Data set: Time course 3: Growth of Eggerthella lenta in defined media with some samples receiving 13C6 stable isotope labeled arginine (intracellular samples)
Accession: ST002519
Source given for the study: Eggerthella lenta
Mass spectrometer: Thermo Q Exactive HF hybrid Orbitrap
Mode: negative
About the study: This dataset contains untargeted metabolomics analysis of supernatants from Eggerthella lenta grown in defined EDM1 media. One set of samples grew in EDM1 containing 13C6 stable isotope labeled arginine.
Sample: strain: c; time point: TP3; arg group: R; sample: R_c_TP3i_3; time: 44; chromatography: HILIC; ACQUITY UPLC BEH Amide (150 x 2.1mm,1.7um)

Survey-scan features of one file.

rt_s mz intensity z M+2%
151 219.8455 4.3e4 - -
151 221.8425 3.6e4 - -
151 113.0086 2.9e4 - -
151 149.0277 2.5e4 - -
151 190.9789 2.5e4 - -
151 212.1347 1.9e4 - -
151 91.0078 1.7e4 - -
151 185.8961 1.6e4 - -
151 194.9058 1.6e4 - -
151 299.8664 1.5e4 - -
151 214.9408 1.4e4 - -
151 177.9032 1.2e4 - -
152 340.8365 2.7e4 - -
152 187.9080 1.8e4 - -
152 192.9109 1.5e4 - -
153 135.0106 8.6e4 - -
153 325.8623 2.5e4 - -
153 408.8237 1.8e4 - -
153 92.9200 1.5e4 - -
153 246.9280 1.2e4 - -
154 304.0789 3.1e4 - -
154 241.0833 1.5e4 - -
154 321.8724 1.3e4 - -
155 91.0193 5.4e4 - -
155 190.9768 2.8e4 - -
155 134.0139 2.5e4 - -
155 231.9947 2.0e4 - -
155 321.2108 2.0e4 - -
155 376.8128 2.0e4 - -
155 351.8678 1.7e4 - -
155 103.0401 6.4e4 - -
155 287.0886 3.6e4 - -
155 212.0166 1.9e4 - -
155 118.9269 1.5e4 - -
155 212.0867 1.4e4 - -
155 223.9086 1.2e4 - -
156 133.0120 7.8e4 - -
156 140.9861 5.1e4 - -
156 132.0153 3.1e4 - -
156 91.0004 1.5e4 - -
158 104.0209 8.2e4 - -
158 112.9648 2.5e4 - -
158 91.0005 2.2e4 - -
158 347.8723 1.4e4 - -
158 231.9182 1.4e4 - -
159 134.0142 5.5e4 - -
159 190.9182 1.4e4 - -
159 273.8819 1.3e4 - -
159 190.9388 1.4e4 - -
159 118.0047 1.2e4 - -
160 87.0452 1.9e4 - -
160 112.9814 1.4e4 - -
161 61.9792 5.3e4 - -
161 112.9632 4.0e4 - -
161 147.0663 3.5e4 - -
161 212.0186 2.4e4 - -
161 230.9600 1.7e4 - -
161 214.0810 1.4e4 - -
161 223.9001 1.3e4 - -
162 155.0021 1.7e5 - -
162 132.0157 1.0e5 - -
162 145.0314 5.8e4 - -
162 115.0150 5.7e4 - -
162 140.9861 4.7e4 - -
162 232.0492 2.6e4 - -
162 201.9833 2.1e4 - -
162 144.0350 1.6e4 - -
162 126.0309 1.4e4 - -
162 191.0734 6.4e4 - -
162 117.0001 3.7e4 - -
162 161.0432 3.2e4 - -
162 160.0472 1.8e4 - -
162 163.0057 1.5e4 - -
163 205.0504 3.5e4 - -
163 189.0384 2.7e4 - -
163 233.0455 2.7e4 - -
163 204.0541 2.3e4 - -
163 112.9809 1.6e4 - -
163 188.0421 1.6e4 - -
163 260.9164 1.2e4 - -
164 150.0021 1.4e4 - -
165 84.0092 3.7e4 - -
165 131.0194 2.2e4 - -
166 178.0183 4.4e4 - -
166 112.9897 2.7e4 - -
166 212.1346 1.7e4 - -
166 114.0197 1.4e4 - -
166 112.0404 1.2e4 - -
167 203.0214 1.1e5 - -
167 159.0086 8.5e4 - -
167 247.0286 2.8e4 - -
167 131.0136 2.7e4 - -
167 164.9839 2.4e4 - -
167 207.0097 2.0e4 - -
167 233.0091 1.5e4 - -
167 88.0089 8.4e4 - -
167 177.0191 5.2e4 - -
167 196.0079 4.8e4 - -
167 247.0052 3.9e4 - -
167 195.0115 2.4e4 - -
167 236.0787 1.4e4 - -
168 132.0158 1.7e5 - -
168 134.0143 1.1e5 - -
168 151.0227 7.0e4 - -
168 150.0264 3.9e4 - -
168 60.0138 2.1e4 - -
168 91.0004 1.7e4 - -
168 195.0269 1.6e4 - -
168 184.9932 1.4e4 - -
169 249.0212 7.8e4 - -
169 221.0262 4.4e4 - -
169 220.0300 4.0e4 - -
169 176.0230 3.9e4 - -
169 103.0246 3.9e4 - -
169 203.0158 2.6e4 - -
169 161.0071 2.6e4 - -
169 174.0243 2.5e4 - -
169 174.0595 2.3e4 - -
169 246.0088 2.2e4 - -
169 146.9716 2.0e4 - -
169 157.0159 2.0e4 - -
169 206.0177 1.9e4 - -
169 194.0305 1.6e4 - -
169 218.0136 1.6e4 - -
169 207.0183 1.3e4 - -
169 163.9877 1.3e4 - -
170 248.0248 7.8e4 - -
170 202.0193 2.3e4 - -
170 175.0205 2.2e4 - -
170 210.9898 1.8e4 - -
170 143.9328 1.6e4 - -
170 222.0255 1.5e4 - -
170 137.9912 1.3e4 - -
170 204.9425 1.3e4 - -
170 61.0102 8.8e4 - -
170 158.0122 6.3e4 - -
170 133.9919 2.2e4 - -
170 150.0234 1.7e4 - -
170 223.0218 1.6e4 - -
170 160.0108 1.4e4 - -
171 112.9894 3.1e4 - -
171 168.0129 2.0e4 - -
171 232.0128 1.2e4 - -
173 146.9414 1.9e4 - -
173 208.9911 1.6e4 - -
174 179.0145 5.7e4 - -
174 205.8399 3.5e4 - -
174 219.0335 1.6e4 - -
174 138.9876 5.1e4 - -
174 91.0053 3.2e4 - -
174 219.0101 2.6e4 - -
175 238.9125 3.2e4 - -
175 202.0019 1.3e4 - -
176 144.9433 7.9e4 - -
176 160.9356 7.3e4 - -
176 178.0510 3.3e4 - -
176 263.8526 3.1e4 - -
176 106.0165 2.2e4 - -
176 383.8475 1.3e4 - -
177 207.8369 3.3e4 - -
177 202.9982 3.2e4 - -
177 151.0198 2.4e4 - -
177 183.0824 1.7e4 - -
177 203.0927 1.6e4 - -
177 185.9480 1.4e4 - -
177 212.0634 1.3e4 - -
177 111.0201 1.6e5 - -
177 159.9392 1.8e4 - -
177 136.8941 1.4e4 - -
177 228.8839 1.2e4 - -
177 124.9818 1.2e4 - -
180 165.0013 1.2e4 - -
180 91.0197 5.0e4 - -
180 61.9972 4.6e4 - -
180 107.0129 3.7e4 - -
180 113.0074 3.6e4 - -
180 190.9183 1.2e4 - -
181 117.0001 1.8e4 - -
181 169.9919 1.3e4 - -
182 152.0024 3.2e4 - -
182 136.9914 1.6e4 - -
183 190.0545 9.6e4 - -
183 146.9070 1.7e4 - -
183 324.8465 1.4e4 - -
183 126.0019 1.3e4 - -
185 91.0202 3.9e4 - -
186 231.8700 1.4e4 - -
186 165.0226 3.5e4 - -
186 148.0616 2.8e4 - -
186 146.9715 1.7e4 - -
187 299.8292 1.3e4 - -
188 112.9641 3.0e4 - -
188 61.9861 2.8e4 - -
188 360.8817 1.3e4 - -
189 190.8814 2.1e4 - -
190 191.0562 3.2e4 - -
190 190.9248 2.7e4 - -
190 187.8571 1.5e4 - -
192 113.0084 3.0e4 - -
195 140.9862 6.4e4 - -
195 91.0067 1.8e4 - -
195 130.0510 1.0e5 - -
195 132.0157 4.5e4 - -
195 61.9796 4.0e4 - -
195 212.0872 1.5e4 - -
195 214.8242 1.4e4 - -
195 301.8263 1.4e4 - -
195 217.1195 1.3e4 - -
195 112.9808 1.2e4 - -
195 370.8396 1.2e4 - -
196 112.9883 3.4e4 - -
196 143.0350 1.5e4 - -
196 248.8873 1.4e4 - -
196 166.8918 1.2e4 - -
198 281.0993 2.5e4 - -
199 218.1035 1.2e5 1 -
199 112.9646 2.9e4 - -
199 212.0213 1.8e4 - -
199 187.8160 1.2e4 - -
200 133.0122 4.7e4 - -
201 171.0431 6.4e4 - -
201 91.0197 4.8e4 - -
201 165.0226 3.9e4 - -
201 190.9763 2.1e4 - -
201 198.0621 1.9e4 - -
201 173.0400 1.9e4 - -
201 214.9368 1.5e4 - -
201 168.0667 1.5e4 - -
201 264.9475 1.3e4 - -
202 113.0077 3.2e4 - -
202 102.9569 1.6e4 - -
202 231.9973 1.6e4 - -
202 187.9077 1.5e4 - -
202 294.8968 1.5e4 - -
205 118.0510 1.2e5 - -
205 133.0507 5.4e4 - -
205 90.9876 5.4e4 - -
205 61.9791 4.2e4 - -
205 134.0143 3.7e4 - -
205 357.2222 3.1e4 - -
205 174.0595 2.5e4 - -
205 91.0005 2.0e4 - -
205 185.9481 1.7e4 - -
205 146.9057 1.7e4 - -
205 187.8131 1.6e4 - -
205 61.9864 1.6e4 - -
205 142.9290 1.5e4 - -
205 173.0456 1.4e4 - -
205 294.1796 1.3e4 - -
205 137.0357 9.6e4 1 -
205 246.9279 1.3e4 - -
206 91.0082 1.3e4 - -
206 93.0458 1.2e4 - -
207 212.0215 1.8e4 - -
208 136.8946 1.2e4 - -
208 173.9263 1.3e5 - -
208 91.0204 3.8e4 - -
208 61.9977 2.8e4 - -
208 113.0087 2.4e4 - -
208 212.1345 1.6e4 - -
209 214.8244 1.5e4 - -
209 190.9792 1.5e4 - -
209 187.8155 1.4e4 - -
209 212.0870 1.3e4 - -
209 214.9404 1.2e4 - -
210 163.8975 3.3e4 - -
210 146.9414 1.5e4 - -
211 214.8212 1.9e4 - -
211 352.8816 1.2e4 - -
212 89.0245 1.2e5 - -
212 115.0037 1.4e4 - -
214 85.9997 1.2e5 - -
214 90.9886 4.8e4 - -
214 134.0142 3.4e4 - -
214 112.9647 2.6e4 - -
214 91.0004 2.2e4 - -
214 112.9806 1.4e4 - -
214 168.9895 1.2e4 - -
215 335.8914 3.3e4 - -
215 212.0634 1.5e4 - -
215 206.9219 1.3e4 - -
217 223.9085 1.3e4 - -
218 218.8765 2.8e4 - -
218 134.0143 2.7e4 - -
218 225.0883 2.2e4 - -
218 177.9032 1.7e4 - -
218 194.9058 1.3e4 - -
218 214.0811 1.2e4 - -
219 146.9716 1.8e4 - -
220 135.0107 9.1e4 - -
220 61.9971 4.3e4 - -
220 134.8947 2.6e4 - -
220 113.9263 2.4e4 - -
220 249.9222 2.2e4 - -
220 169.0508 1.6e4 - -
221 315.8336 5.1e4 - -
221 229.0388 1.9e4 - -
221 99.0088 5.5e4 - -
221 292.8701 1.2e4 - -
222 128.0102 3.0e4 - -
224 91.0205 3.5e4 - -
224 113.0088 2.1e4 - -
224 212.1346 1.6e4 - -
225 241.8846 5.8e4 - -
225 185.0069 4.8e4 - -
225 296.9300 3.7e4 - -
225 217.9709 1.8e4 - -
225 217.9477 1.4e4 - -
225 162.9400 1.3e4 - -
225 301.9220 1.3e4 - -
225 301.8264 1.2e4 - -
226 117.0437 8.5e4 - -
226 279.8580 5.2e4 - -
226 288.9655 5.1e4 - -
226 257.0281 4.8e4 - -
226 199.9420 3.2e4 - -
226 218.9446 2.4e4 - -
226 311.9244 2.2e4 - -
226 310.9475 2.0e4 - -
226 204.9200 1.3e4 - -
226 214.9491 1.3e4 - -
226 287.9576 1.3e4 - -
226 206.9888 1.2e4 - -
226 388.8908 1.2e4 - -
226 99.0089 1.5e5 - -
226 117.9191 1.5e4 - -
226 237.9305 1.3e4 - -
226 268.9034 1.3e4 - -
227 206.9154 1.6e5 - -
227 233.9353 1.4e5 - -
227 201.9971 1.2e5 - -
227 259.8164 8.8e4 - -
227 257.9476 8.7e4 - -
227 277.8610 5.9e4 - -
227 269.9114 4.6e4 - -
227 235.9193 3.2e4 - -
227 284.9317 3.2e4 - -
227 172.9542 3.1e4 - -
227 261.9418 2.5e4 - -
227 174.9781 2.4e4 - -
227 258.8191 2.3e4 - -
227 242.8922 2.2e4 - -
227 281.8549 2.2e4 - -
227 245.9475 1.7e4 - -
227 364.8745 1.7e4 - -
227 253.8270 1.7e4 - -
227 237.9159 1.7e4 - -
227 161.9137 1.4e4 - -
227 124.9839 1.3e4 - -
227 231.9182 1.3e4 - -
228 197.8081 8.0e4 - -
228 208.9122 4.8e4 - -
228 161.0264 3.9e4 - -
228 243.8814 3.5e4 - -
228 224.8272 2.5e4 - -
228 298.9304 2.5e4 - -
228 231.0123 2.0e4 - -
228 301.8956 2.0e4 - -
228 260.9705 1.8e4 - -
228 169.8341 1.5e4 - -
228 244.8894 1.5e4 - -
228 235.9332 1.4e4 - -
228 300.9262 1.4e4 - -
228 271.9085 1.3e4 - -
228 335.8358 1.2e4 - -
228 112.0404 1.2e4 - -
229 143.0350 9.9e4 - -
229 195.8110 7.1e4 - -
229 282.8413 3.7e4 - -
229 176.0388 1.4e4 - -
229 101.0245 1.3e4 - -
229 66.0098 2.3e4 - -
229 379.8653 1.8e4 - -
230 263.8897 2.5e4 - -
230 297.8694 2.5e4 - -
230 256.8223 2.0e4 - -
231 221.9030 3.1e4 - -
231 284.8383 2.6e4 - -
231 99.0452 2.1e4 - -
231 212.0159 1.6e4 - -
231 194.8557 1.5e4 - -
231 356.1717 1.3e4 - -
232 187.9100 1.5e4 - -
232 135.0107 7.7e4 - -
232 91.0193 5.1e4 - -
232 122.0248 4.3e4 - -
232 89.0396 2.1e4 - -
232 89.0098 1.7e4 - -
232 231.9981 1.5e4 - -
232 190.8825 1.3e4 - -
233 241.9157 1.5e4 - -
236 127.8703 1.3e4 - -
237 219.8455 4.2e4 - -
237 317.8305 4.1e4 - -
237 205.9395 2.0e4 - -
237 214.9357 1.5e4 - -
237 146.9415 1.3e4 - -
238 90.9883 5.3e4 - -
238 221.8426 2.7e4 - -
238 144.9594 2.2e4 - -
